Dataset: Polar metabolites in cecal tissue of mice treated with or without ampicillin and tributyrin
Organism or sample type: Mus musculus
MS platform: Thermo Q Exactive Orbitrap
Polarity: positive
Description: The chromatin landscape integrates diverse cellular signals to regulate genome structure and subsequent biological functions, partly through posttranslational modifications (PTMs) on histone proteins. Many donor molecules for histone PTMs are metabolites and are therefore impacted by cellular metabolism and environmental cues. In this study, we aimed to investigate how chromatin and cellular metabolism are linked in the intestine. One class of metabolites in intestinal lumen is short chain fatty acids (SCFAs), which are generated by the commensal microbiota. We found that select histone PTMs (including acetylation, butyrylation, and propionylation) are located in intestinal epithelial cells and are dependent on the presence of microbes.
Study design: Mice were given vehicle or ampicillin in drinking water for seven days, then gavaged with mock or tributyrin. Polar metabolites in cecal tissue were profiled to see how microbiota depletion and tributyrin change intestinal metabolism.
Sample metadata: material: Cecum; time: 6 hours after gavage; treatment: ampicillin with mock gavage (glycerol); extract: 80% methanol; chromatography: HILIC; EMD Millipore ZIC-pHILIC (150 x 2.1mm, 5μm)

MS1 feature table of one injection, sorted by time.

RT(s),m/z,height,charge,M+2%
149,169.122,8.0e4,-,-
149,157.086,7.9e4,-,-
149,264.181,7.7e4,-,-
149,139.075,7.6e4,-,-
149,273.170,7.6e4,-,-
149,292.176,7.5e4,-,-
149,179.143,7.1e4,-,-
149,297.242,7.0e4,-,-
149,652.411,6.1e5,-,-
149,714.506,3.8e5,-,-
149,741.559,3.1e5,-,-
149,781.589,2.8e5,-,-
149,799.566,2.6e5,-,-
149,772.549,2.5e5,-,-
150,206.081,3.3e5,1,-
150,183.102,2.3e5,-,-
150,290.160,2.0e5,-,-
150,278.160,2.0e5,-,-
150,138.055,1.9e5,-,-
150,154.134,1.8e5,-,-
150,254.160,1.7e5,-,-
150,171.149,1.7e5,-,-
150,246.152,1.7e5,1,-
150,187.144,1.7e5,-,-
150,336.202,1.3e5,-,-
150,201.112,9.9e4,-,-
150,381.111,9.7e4,-,-
150,173.117,9.6e4,-,-
150,217.155,8.8e4,-,-
150,146.118,7.7e4,-,-
150,237.133,7.0e4,-,-
151,826.594,5.2e5,-,-
151,737.579,1.9e5,-,-
152,258.116,2.4e5,1,-
152,109.101,1.7e5,-,-
152,253.144,1.5e5,-,-
152,122.096,1.2e5,-,-
152,59.049,1.0e5,-,-
152,99.080,9.2e4,-,-
153,625.519,6.0e5,-,-
153,680.448,3.9e5,-,-
153,597.487,3.6e5,-,-
153,609.388,3.0e5,-,-
153,690.470,2.8e5,-,-
153,860.536,2.7e5,-,-
153,623.502,2.4e5,-,-
154,135.102,4.1e5,-,-
154,165.112,3.4e5,-,-
154,164.074,2.5e5,-,-
154,210.170,1.9e5,-,-
154,117.091,1.6e5,-,-
154,229.191,1.2e5,-,-
154,182.139,1.0e5,-,-
154,131.070,9.7e4,-,-
154,142.123,8.8e4,-,-
154,187.097,8.1e4,-,-
154,223.154,8.0e4,-,-
154,198.185,7.6e4,-,-
154,237.124,7.2e4,-,-
154,601.518,5.7e5,1,-
154,840.573,5.5e5,-,-
154,798.563,3.9e5,-,-
154,637.305,3.5e5,-,-
154,859.532,2.9e5,-,-
154,855.574,2.4e5,-,-
154,819.607,2.4e5,-,-
154,775.637,2.0e5,-,-
154,688.581,1.4e5,-,-
156,203.139,3.9e5,-,-
156,272.186,2.6e5,-,-
156,255.159,2.3e5,-,-
156,210.134,2.1e5,-,-
156,186.149,2.0e5,-,-
156,140.118,1.5e5,-,-
156,360.061,1.2e5,-,-
156,290.142,1.2e5,-,-
156,234.170,8.2e4,-,-
156,314.217,7.5e4,-,-
156,809.650,7.1e5,-,-
156,852.558,6.7e5,-,-
156,814.557,6.6e5,-,-
156,835.533,4.7e5,-,-
156,629.548,3.1e5,-,-
158,155.107,2.9e5,1,-
158,300.163,1.0e5,-,-
158,237.148,7.4e4,-,-
158,676.454,8.1e5,1,-
158,603.534,6.3e5,-,-
158,674.438,5.9e5,1,-
158,576.506,5.0e5,-,-
158,664.454,4.8e5,-,-
158,604.537,4.5e5,-,-
158,652.444,4.2e5,-,-
158,841.577,3.3e5,-,-
159,260.132,4.3e5,1,-
159,274.274,3.3e5,1,-
159,253.155,2.6e5,-,-
159,327.201,1.9e5,-,-
159,144.982,1.4e5,-,-
159,194.085,1.3e5,-,-
